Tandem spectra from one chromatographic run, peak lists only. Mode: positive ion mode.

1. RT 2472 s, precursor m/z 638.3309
630.1939	10
622.4756	43
621.5300	60
620.6245	16
595.2390	16
583.3019	100
582.3568	18
581.3099	23
579.1768	26
554.1304	12
537.2095	13
527.2741	14
515.4328	20
376.2339	8

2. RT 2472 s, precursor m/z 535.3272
479.2641	22
423.2030	100
367.1413	12

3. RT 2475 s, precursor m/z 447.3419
431.0567	53
430.3013	41
429.3122	100
411.3278	16
391.2241	30
387.1771	10
375.1420	8
364.9287	11
351.3891	7
335.0110	9
321.0770	12
307.1883	50
303.2400	12
289.0203	55

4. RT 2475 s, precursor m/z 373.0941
357.0631	63
287.0034	100
286.0069	13
285.0057	23
284.2628	8
283.2615	14
283.0440	5
268.9922	19
246.9573	21
187.0941	30
169.0841	4
149.0417	6
140.9891	5
111.0430	11

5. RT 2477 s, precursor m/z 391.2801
373.2577	6
279.0631	100
260.9720	26
166.9391	17
148.9510	81
113.0550	25

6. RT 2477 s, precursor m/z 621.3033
621.3018	100
565.2412	4
509.1780	29
453.1172	12
433.1483	25
377.0864	4
335.1728	13
279.1108	17
271.2020	19
243.1712	4
223.0487	11
215.1401	11
159.0784	4
147.1148	4

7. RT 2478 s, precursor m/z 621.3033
565.2568	100
509.1456	39
453.1103	5
433.1039	13
335.0886	18
271.1330	12
241.1022	8

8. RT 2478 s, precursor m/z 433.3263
210.9472	27
208.9504	20
98.9831	100

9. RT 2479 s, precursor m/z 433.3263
322.9033	74
320.8853	100
318.8984	10
293.2108	6
275.1298	5
210.9122	10
208.8972	8

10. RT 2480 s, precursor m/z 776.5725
759.4856	7
758.5968	100
591.5082	17
183.9974	74

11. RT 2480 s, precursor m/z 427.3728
380.3896	5
165.0885	7
129.0531	45
111.0427	100
101.0586	66

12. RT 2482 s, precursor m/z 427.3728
409.3418	10
287.2003	21
269.1579	100
129.0065	13

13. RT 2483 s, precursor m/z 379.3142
370.7295	21
362.1924	14
361.2550	100
343.4149	5
336.2273	4
335.2354	5
319.2228	6
305.2724	4
261.1456	5
209.0252	6

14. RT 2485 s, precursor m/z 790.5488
790.5563	68
772.6783	46
733.1260	9
731.5371	75
730.5972	6
716.7427	7
670.5115	9
649.6371	11
605.4905	100
591.4907	13
488.2195	9
481.2910	7
425.0900	9
184.0785	37

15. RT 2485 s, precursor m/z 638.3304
582.2376	100
581.2330	14
526.1765	39
525.1721	15
470.1130	4
394.0849	10
393.0810	12
338.0226	5
337.0185	6
283.2590	4
184.0720	5

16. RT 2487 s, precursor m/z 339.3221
284.2910	24
268.2679	50
250.2577	16
137.1305	20
124.1187	28
123.1153	39
112.1187	16
111.1155	30
110.1032	38
109.0999	73
98.1033	27
97.1001	57
96.0878	45
95.0844	100

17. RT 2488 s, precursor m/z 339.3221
322.3820	4
284.2870	5
268.2515	100
267.2497	29
266.2872	6
250.2577	12
138.1380	4
111.0610	5
98.0622	5
97.1088	5

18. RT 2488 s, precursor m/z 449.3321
431.4390	36
409.7816	100
405.2229	31
393.0824	73
380.3298	37
360.8951	43
337.0237	46
260.9912	67
254.9991	52
189.0385	31
174.8070	26
141.0515	27

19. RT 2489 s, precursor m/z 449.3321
432.3194	22
431.3002	83
428.9911	6
413.2650	6
405.4675	9
403.2962	6
393.1338	100
391.1939	20
389.3616	17
344.9439	6
290.1363	8
235.1122	6
209.1581	6
184.0825	8

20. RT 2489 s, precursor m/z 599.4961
161.1303	15
149.1306	17
147.1145	16
135.1153	26
133.0995	25
123.1152	30
121.0997	40
119.0839	16
109.0999	60
107.0842	31
105.0687	16
95.0844	100
93.0687	43
91.0533	19

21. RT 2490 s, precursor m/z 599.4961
590.9340	69
582.4405	64
581.4216	94
543.5117	36
541.2017	34
539.3702	27
417.8214	19
319.2597	100
301.2162	19
263.2447	76
249.1860	37
245.2599	19
235.1795	22
173.1806	35

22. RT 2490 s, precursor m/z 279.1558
261.2185	26
261.1380	10
223.0502	22
201.0450	13
149.0213	100
135.1155	11
123.1152	13
121.0996	19
109.0999	12
95.0849	13

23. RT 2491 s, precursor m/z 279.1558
261.1835	56
251.2127	6
235.2234	5
223.2200	7
204.9972	100
167.1297	14
149.0709	19

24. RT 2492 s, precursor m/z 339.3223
339.3172	30
267.2649	48
249.2543	14
247.2386	4
165.1612	6
151.1462	9
137.1307	23
135.1150	4
125.1309	8
123.1154	48
111.1155	33
109.0999	71
97.1001	56
95.0845	100

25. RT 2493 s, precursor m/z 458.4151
458.4146	90
440.4045	5
325.3061	100
174.1466	34
156.1363	6

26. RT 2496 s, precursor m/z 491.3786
474.2333	49
473.2984	100
455.3856	10
448.9131	19
447.1723	9
445.3133	11
434.4620	9
431.6639	8
431.0415	22
417.2342	9
415.4343	12
406.3275	13
270.2813	14
254.1183	9

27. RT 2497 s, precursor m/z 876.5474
858.5812	52
857.1038	16
832.4996	21
831.8074	20
817.5503	100
816.6361	23
800.0286	15
791.4540	43
789.5563	65
714.6134	21
691.5939	61
690.1964	15
592.0916	15
287.0477	23

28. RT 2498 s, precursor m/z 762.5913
745.5961	7
744.6174	100
621.5933	6
577.5826	48
183.9720	43

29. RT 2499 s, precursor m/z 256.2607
239.0876	44
238.1918	100
228.1755	7
214.2006	13
210.0719	8
200.2129	5
196.1774	10
193.0547	7
182.0865	7
169.9681	5
159.0968	6
157.0774	7
156.0969	9
141.9454	6

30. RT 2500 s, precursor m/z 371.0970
355.0653	51
329.0032	5
310.9922	6
299.0582	4
285.0060	79
268.9463	8
266.9957	18
195.0334	100
116.9666	21

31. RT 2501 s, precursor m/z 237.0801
237.0801	7
195.0334	100
134.9769	11
116.9666	79

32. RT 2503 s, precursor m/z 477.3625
468.7646	27
460.3886	100
459.2843	58
447.9324	9
441.2206	7
429.3988	8
420.3956	7
419.4861	10
417.1431	22
403.3611	7
393.3832	13
384.1357	7
356.2202	7
296.1030	11

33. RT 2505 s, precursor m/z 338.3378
321.2981	100
320.3060	11
303.2688	56
282.3133	4
268.1864	5
254.2338	4
226.2371	6

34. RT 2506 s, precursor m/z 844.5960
827.5663	6
826.6062	100
808.6637	14
785.6411	28
724.5555	7
659.6461	17
648.6979	6
584.5664	6
510.4160	7
508.4453	7
505.3006	6
482.3182	6
282.9725	9
184.0369	22

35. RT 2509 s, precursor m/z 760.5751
743.5154	6
742.6193	94
619.6165	15
575.5416	4
522.4536	7
505.2142	5
496.3614	4
281.0265	5
184.0255	100

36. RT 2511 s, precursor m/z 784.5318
766.5818	14
725.4807	18
643.5309	100
625.5301	7
183.9568	10

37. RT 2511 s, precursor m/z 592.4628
592.4613	42
184.0708	20
104.1058	100

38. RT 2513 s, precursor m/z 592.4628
584.5958	27
583.8967	57
576.2969	15
575.3991	100
574.5397	65
570.1976	23
556.8137	19
534.3925	32
533.4504	36
532.1282	38
515.4056	17
505.3534	21
224.0310	14
184.0565	16

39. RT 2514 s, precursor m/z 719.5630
719.5709	21
702.4791	16
701.5820	100
659.5327	4
463.3441	7
183.9716	75

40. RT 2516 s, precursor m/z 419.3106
149.0214	100

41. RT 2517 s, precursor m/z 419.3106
401.2553	4
293.1038	29
289.1180	4
275.0545	100
148.9135	23
127.0622	35

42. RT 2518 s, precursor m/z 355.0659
339.1628	6
338.4078	17
337.3078	21
299.1530	5
295.0634	4
285.0290	9
269.1016	4
268.0993	5
266.9262	100
255.1553	7
175.1319	14
103.0967	13

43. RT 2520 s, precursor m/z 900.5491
886.5485	18
883.6180	24
882.4550	70
868.7863	19
867.9067	17
857.4639	17
855.4282	21
840.5737	30
815.5942	100
802.2181	18
796.4282	25
780.6350	24
715.6724	34
640.5394	23

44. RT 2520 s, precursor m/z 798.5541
739.4756	16
615.4868	100
207.9951	7
184.0706	63
146.9797	19

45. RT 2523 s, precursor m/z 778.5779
769.9586	4
761.5779	7
760.5172	51
735.5784	8
719.5834	14
683.3021	6
638.4252	4
637.5748	6
595.5228	4
512.2656	5
186.0445	14
185.0493	18
183.9379	100

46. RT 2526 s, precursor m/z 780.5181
721.4683	23
597.4766	39
184.0707	100
146.9796	12

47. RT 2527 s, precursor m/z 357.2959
326.8487	16
316.8537	59
288.0034	8
287.0030	100
286.0058	18
285.0059	23
268.9922	21
267.9643	20
266.9956	6
115.0375	39

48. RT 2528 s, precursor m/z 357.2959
340.2155	12
339.1849	24
301.2161	4
297.0978	5
268.9424	12
245.0688	100
227.0137	16
132.9648	21
114.9757	35

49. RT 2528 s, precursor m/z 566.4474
566.4467	45
184.0708	20
104.1057	100

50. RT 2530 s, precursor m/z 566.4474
549.4609	46
548.5335	100
547.8320	13
530.3097	17
524.0696	14
510.2595	33
508.4231	25
507.4332	16
506.3486	17
505.4868	16
481.1308	14
467.3672	15
372.2157	13
184.0324	13

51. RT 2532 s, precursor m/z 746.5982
746.5927	11
729.5791	10
728.5144	23
605.5562	17
547.3694	5
383.3238	5
364.3673	8
184.0204	100

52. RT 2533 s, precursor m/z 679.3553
223.7605	5
186.0754	12
185.0740	19
184.0707	100
133.0850	9

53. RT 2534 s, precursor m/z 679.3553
662.4977	100
661.5254	71
660.6906	13
643.2200	6
636.6381	6
623.1570	7
621.3154	7
620.0808	6
619.1510	25
617.2460	11
594.6400	6
581.6037	9
561.5949	8
184.0464	21

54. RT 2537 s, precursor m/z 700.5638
700.5579	11
683.7064	8
682.6489	100
665.2906	4
642.4996	6
641.5503	6
640.5367	4
615.4006	16
520.5660	21
184.0508	12

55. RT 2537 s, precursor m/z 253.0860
239.9150	16
229.9203	44
195.0334	42
192.9992	10
168.9817	100
150.9535	19
138.9909	9
132.9612	27
126.9353	16
123.1151	11
116.9665	72
109.1000	13
108.9252	98
95.0844	17

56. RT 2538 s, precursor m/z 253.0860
235.2281	73
225.1910	5
217.1846	12
211.0084	59
197.1514	8
194.9850	100
192.9668	34
177.1107	4
175.1212	9
169.0112	4
165.0804	5
151.1075	4
123.1623	4

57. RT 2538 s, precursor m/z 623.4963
623.4968	16
435.1542	18
434.1525	18
185.0739	18
184.0706	100
147.1151	17
133.0993	16
119.0841	19
109.0998	27
107.0841	18
105.0688	25
95.0843	42
93.0687	20
91.0531	18

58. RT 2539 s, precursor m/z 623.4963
606.3175	8
605.5217	21
567.2262	54
566.2863	7
549.5244	7
511.2336	14
510.3342	7
361.2203	9
339.3390	60
337.3112	100
319.2769	9
271.1784	9
269.1504	14
184.0742	11

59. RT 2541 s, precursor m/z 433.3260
210.9471	20
208.9504	15
149.0216	37
98.9831	100

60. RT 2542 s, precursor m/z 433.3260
322.8566	81
321.9627	8
320.8444	100
318.9348	13
307.0939	23
293.0962	24
289.0504	52
275.0248	63
210.9195	13
208.8953	8
141.1113	42
127.0307	38
99.1109	5
85.0952	14

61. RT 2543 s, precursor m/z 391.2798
373.1924	5
279.0783	100
261.0298	25
166.9565	15
148.9254	90
113.0675	33
71.0931	6

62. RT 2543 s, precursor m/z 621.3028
621.3016	100
509.1780	27
453.1170	15
433.1485	27
377.0872	4
335.1729	13
279.1107	16
271.2020	21
243.1709	4
223.0488	11
215.1401	10
213.1614	4
159.0782	5
147.1149	4

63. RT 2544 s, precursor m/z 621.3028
565.2733	100
509.2455	36
433.2512	15
335.1253	16
279.1428	4
271.1688	13
241.1919	6

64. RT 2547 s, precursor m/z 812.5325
795.5826	15
794.6339	84
756.5614	43
753.7406	33
752.6460	10
727.5955	10
725.5920	94
714.6791	100
700.3936	16
627.6481	40
605.6346	77
594.4410	20
207.9723	68
184.0407	81

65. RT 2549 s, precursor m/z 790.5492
773.5933	20
772.6473	65
732.6959	14
731.5953	50
730.3070	9
710.8585	15
705.1663	12
692.6873	11
605.6207	100
591.3282	26
463.2936	33
435.2678	28
265.2506	9
184.0921	42

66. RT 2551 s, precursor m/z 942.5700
925.6915	71
924.7588	82
923.6237	24
898.5370	30
886.4557	25
884.8069	44
883.7333	38
882.6973	56
857.7640	100
844.7018	30
824.6566	49
660.6973	32
586.1644	24
538.8494	24

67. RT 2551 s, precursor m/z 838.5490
782.4229	5
653.5321	4
620.3112	6
207.9954	21
184.0706	100
120.9646	4

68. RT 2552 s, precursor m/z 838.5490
820.8284	100
820.2065	29
782.7584	18
780.7797	54
779.6353	51
778.8805	32
758.5499	44
751.5750	45
735.3809	25
666.3931	20
653.6514	53
620.4454	55
208.0179	15
184.0307	15

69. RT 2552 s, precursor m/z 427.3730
147.0625	5
129.0529	57
111.0426	100
101.0585	50

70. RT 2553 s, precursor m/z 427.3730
409.3773	11
287.1695	22
269.1566	100
129.0202	15
111.0581	4

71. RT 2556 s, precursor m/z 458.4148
458.4147	89
440.4046	5
325.3063	52
174.1467	100
156.1364	15

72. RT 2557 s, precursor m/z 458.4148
441.2805	6
440.4221	12
325.2872	100
174.0675	51
156.1264	7

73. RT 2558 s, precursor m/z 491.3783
483.5108	18
482.7696	18
474.3743	31
473.4329	100
456.1468	12
455.3043	12
450.2513	9
433.3402	22
430.9161	10
406.4175	12
403.2483	12
393.3269	14
372.2827	13
224.2692	12

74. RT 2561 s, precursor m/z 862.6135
845.5098	28
844.6591	100
840.4760	14
830.6017	14
820.3232	19
803.6577	40
799.5299	9
788.5206	16
775.5953	67
764.5035	13
677.7866	23
578.1573	11
427.2055	14
207.9297	14

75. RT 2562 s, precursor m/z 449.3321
432.1153	17
431.3275	100
414.3882	10
413.2950	11
394.1478	6
393.1246	54
389.1102	32
387.3946	6
373.3665	7
361.4074	10
345.2076	7
329.1758	10
290.2460	8
249.0981	7

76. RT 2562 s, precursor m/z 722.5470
722.5436	100
185.0743	2
184.0708	30

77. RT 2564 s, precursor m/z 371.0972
355.0651	33
329.0023	5
310.9928	7
285.0059	51
268.9463	8
266.9954	11
195.0333	100
116.9665	21

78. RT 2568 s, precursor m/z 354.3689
339.0708	7
337.2737	26
336.2665	14
322.2921	7
318.1990	5
310.1520	12
296.2474	6
295.2392	7
285.1170	13
284.3235	12
267.0096	100
175.1212	35
103.0434	40

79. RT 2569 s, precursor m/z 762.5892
745.6086	8
744.6229	100
621.6097	13
577.5337	41
184.0774	33

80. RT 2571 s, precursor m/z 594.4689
585.6159	18
578.2155	28
577.3248	100
576.4300	60
575.5939	17
564.2262	13
536.5229	27
534.5547	37
533.6740	13
532.4396	19
518.6140	12
502.4160	19
487.8113	14
487.1096	14

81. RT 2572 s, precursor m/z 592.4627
592.4617	40
184.0708	18
104.1058	100

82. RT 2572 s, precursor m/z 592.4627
584.0503	19
575.5058	53
574.4359	100
573.6205	20
557.4130	14
534.6176	17
533.3760	40
532.2905	27
531.3228	88
529.9384	9
515.4680	32
506.9544	7
505.4031	8
183.9634	24

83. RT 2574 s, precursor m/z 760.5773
743.6700	7
742.6248	98
663.4712	4
619.5715	97
601.6561	14
575.6329	4
547.3661	4
520.4373	5
505.2517	6
496.4706	5
184.0366	100

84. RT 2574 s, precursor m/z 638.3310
582.2375	100
581.2345	13
526.1757	34
525.1729	12
394.0840	7
393.0812	12
283.2596	6
185.0745	4
184.0706	18

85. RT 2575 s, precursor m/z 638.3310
621.4788	21
620.4521	7
582.2592	100
581.2928	16
526.1914	7

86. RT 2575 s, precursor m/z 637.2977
637.2966	24
581.2344	100
525.1724	29
393.0818	8
185.0741	4
184.0707	29

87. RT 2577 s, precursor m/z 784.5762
769.0605	6
767.5508	31
766.6067	80
741.4899	13
728.3623	5
725.6033	100
699.5742	10
643.5800	59
601.5913	23
599.5573	7
471.9404	5
219.1704	5
207.9396	10
184.0491	71

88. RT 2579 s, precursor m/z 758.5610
741.6865	8
740.5583	100
699.3934	16
617.5244	32
599.5793	8
573.4476	13
503.1273	17
429.0718	10
281.0238	19
184.0848	65

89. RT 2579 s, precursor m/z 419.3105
149.0213	100

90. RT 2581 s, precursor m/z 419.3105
401.2454	8
293.1003	23
275.0870	100
148.9313	35
127.0226	32
85.0829	6

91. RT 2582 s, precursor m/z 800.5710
800.5597	22
782.6442	61
764.6934	15
757.5112	4
742.4032	4
741.5627	15
620.4723	100
606.5099	14
580.5331	42
484.4387	5
482.4058	17
464.4946	7
184.0100	44

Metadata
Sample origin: Homo sapiens
Instrument: LTQ Orbitrap Velos
Study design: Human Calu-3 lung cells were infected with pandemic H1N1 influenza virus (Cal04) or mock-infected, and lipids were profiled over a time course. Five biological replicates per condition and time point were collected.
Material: cultured lung cells, lipid extract
Treatment: pandemic H1N1 influenza virus (Cal04)
Method: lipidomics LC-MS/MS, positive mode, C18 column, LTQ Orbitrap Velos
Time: 7 h
Extract: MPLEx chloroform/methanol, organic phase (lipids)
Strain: Calu-3
Dataset: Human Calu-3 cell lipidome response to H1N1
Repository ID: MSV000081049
